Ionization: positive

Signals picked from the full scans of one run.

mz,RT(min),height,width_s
111.518,11.21,2.7e1,8
111.018,11.22,1.9e2,7
139.989,11.24,4.7e1,5
111.520,11.24,2.7e1,8
154.967,11.29,2.6e1,33
140.991,11.34,7.4e1,12
672.310,11.34,3.3e1,7
138.979,11.36,7.9e1,194
241.882,11.36,4.2e1,18
245.881,11.43,2.8e1,6
154.969,11.44,2.5e1,20
139.986,11.50,5.5e1,19
140.995,11.63,6.3e1,20
158.962,11.68,6.7e1,50
245.877,11.72,3.3e1,32
245.881,11.75,2.9e1,17
140.951,11.77,3.3e1,17
135.970,11.77,2.6e1,41
147.935,11.78,3.0e1,12
142.987,11.78,2.8e1,7
140.991,11.82,7.1e1,18
112.015,11.82,6.3e1,10
241.884,11.92,5.0e1,114
245.878,11.92,3.1e1,6
184.984,11.95,6.9e1,29
572.437,11.97,3.2e1,7
528.407,12.04,4.7e1,8
440.352,12.06,5.1e1,10
484.376,12.07,5.2e1,7
396.328,12.09,4.3e1,7
186.981,12.18,4.2e1,17
417.185,12.18,3.2e1,9
111.017,12.19,2.3e2,7
613.405,12.19,1.6e2,7
112.016,12.19,1.1e2,4
416.187,12.19,6.4e1,7
101.070,12.19,4.3e1,39
792.482,12.19,3.5e1,7
775.460,12.21,6.4e1,10
731.397,12.21,2.9e1,7
133.975,12.24,5.8e1,73
142.990,12.26,2.7e1,21
158.965,12.28,4.3e1,9
245.879,12.28,3.6e1,32
154.966,12.36,2.6e1,52
111.519,12.43,2.7e1,9
243.883,12.45,7.4e1,81
145.954,12.45,7.3e1,108
114.961,12.52,2.8e1,22
100.959,12.52,2.8e1,36
158.967,12.53,4.4e1,6
149.022,12.60,7.4e1,14
205.085,12.60,3.4e1,6
243.886,12.62,7.4e1,8
158.963,12.62,3.5e1,20
381.082,12.63,3.1e1,10
149.024,12.65,7.0e1,10
139.989,12.65,4.5e1,14
243.883,12.69,7.9e1,19
245.882,12.69,3.7e1,6
140.993,12.72,6.9e1,15
245.878,12.80,3.1e1,6
142.992,12.86,2.7e1,11
186.976,12.87,4.7e1,8
112.016,12.89,8.5e1,9
141.959,13.01,6.8e1,45
140.993,13.04,6.4e1,12
142.987,13.06,2.8e1,32
245.881,13.08,4.1e1,9
241.887,13.09,3.6e1,11
243.881,13.13,6.7e1,8
140.987,13.14,6.9e1,6
241.880,13.20,3.8e1,10
111.018,13.21,2.2e2,7
140.992,13.21,6.4e1,5
243.885,13.23,8.0e1,34
111.520,13.23,3.0e1,9
112.015,13.30,1.2e2,4
186.978,13.30,4.3e1,34
353.264,13.40,2.6e1,8
133.975,13.48,4.7e1,35
141.957,13.48,4.6e1,14
184.985,13.50,7.6e1,108
145.955,13.50,6.9e1,108
142.994,13.50,2.6e1,10
639.278,13.52,5.8e1,12
139.988,13.60,5.0e1,70
101.071,13.65,4.0e1,63
448.212,13.65,3.7e1,6
140.992,13.72,6.0e1,32
658.511,13.72,4.6e1,13
186.979,13.72,4.5e1,38
100.959,13.74,2.6e1,15
834.617,13.77,2.8e1,16
790.584,13.79,5.1e1,13
614.476,13.79,4.9e1,12
747.559,13.84,2.7e1,5
702.532,13.88,7.2e1,30
659.512,13.91,4.3e1,9
142.987,13.93,2.6e1,7
614.480,13.99,9.1e1,27
184.985,13.99,6.7e1,87
241.884,14.03,3.7e1,35
570.455,14.05,7.5e1,19
142.992,14.05,2.6e1,28
746.554,14.06,5.1e1,13
527.433,14.06,3.3e1,10
790.586,14.08,3.9e1,8
482.403,14.10,5.7e1,29
746.565,14.11,4.6e1,8
445.117,14.11,4.1e1,7
655.274,14.11,3.7e1,31
112.016,14.18,7.4e1,7
658.506,14.20,8.9e1,27
140.997,14.20,5.6e1,15
147.939,14.20,2.6e1,8
139.986,14.22,4.9e1,23
656.273,14.25,2.6e1,8
140.991,14.27,6.3e1,23
615.485,14.28,3.9e1,11
526.430,14.33,8.8e1,10
408.357,14.44,2.7e1,6
658.510,14.45,4.9e1,30
702.526,14.45,2.7e1,10
655.271,14.49,1.1e2,8
654.266,14.49,3.2e1,7
186.981,14.50,2.6e1,8
367.185,14.52,2.6e1,10
141.959,14.54,3.8e1,20
147.937,14.54,3.0e1,4
111.018,14.56,2.2e2,8
139.990,14.56,3.1e1,15
614.481,14.57,3.8e1,14
427.377,14.61,5.0e1,23
256.261,14.66,1.4e2,6
482.397,14.67,3.7e1,9
243.883,14.73,9.4e1,29
270.278,14.84,1.3e2,8
282.277,14.90,2.9e2,6
391.279,14.93,2.6e1,17
658.514,14.95,3.5e1,20
282.279,14.98,6.4e1,11
141.956,15.00,4.8e1,8
241.885,15.03,4.1e1,35
653.265,15.08,3.5e1,6
621.267,15.10,4.3e3,6
620.259,15.10,1.4e3,6
1241.536,15.10,1.7e2,5
677.182,15.10,1.2e2,6
676.177,15.10,4.9e1,6
669.254,15.10,4.3e1,5
526.431,15.10,2.9e1,9
149.932,15.10,2.9e1,23
796.522,15.12,1.4e2,8
624.267,15.12,1.3e2,7
140.994,15.12,5.4e1,13
100.958,15.12,3.7e1,24
138.979,15.15,1.1e2,33
182.962,15.15,1.0e2,48
101.507,15.15,7.4e1,43
745.491,15.17,2.9e1,4
139.988,15.19,5.3e1,63
526.423,15.20,3.0e1,8
391.284,15.20,2.9e1,11
284.913,15.20,2.6e1,19
243.882,15.22,1.4e2,37
101.009,15.22,7.8e1,43
140.988,15.24,8.4e1,17
245.878,15.24,7.3e1,49
184.986,15.24,7.2e1,17
145.955,15.24,6.3e1,56
614.472,15.24,2.9e1,9
100.507,15.25,4.3e2,45
100.011,15.25,1.1e2,45
223.984,15.25,3.5e1,28
117.960,15.27,1.2e2,33
133.975,15.27,7.5e1,22
113.964,15.27,6.8e1,37
186.981,15.27,2.9e1,19
427.372,15.29,2.6e1,29
111.018,15.30,2.9e2,23
669.290,15.30,1.9e2,5
112.016,15.30,1.1e2,24
111.519,15.30,3.2e1,13
927.253,15.30,2.7e1,42
284.909,15.32,3.2e1,14
796.521,15.34,8.0e1,6
658.512,15.34,3.5e1,9
593.273,15.36,2.1e2,5
371.097,15.36,8.6e1,4
554.177,15.36,6.7e1,7
555.171,15.36,2.9e1,6
115.964,15.39,2.3e2,43
141.959,15.41,6.0e1,31
135.971,15.42,3.2e1,12
810.535,15.46,2.0e2,3
738.423,15.46,3.4e1,5
102.507,15.47,3.0e1,9
715.191,15.47,2.9e1,28
271.269,15.51,9.6e2,6
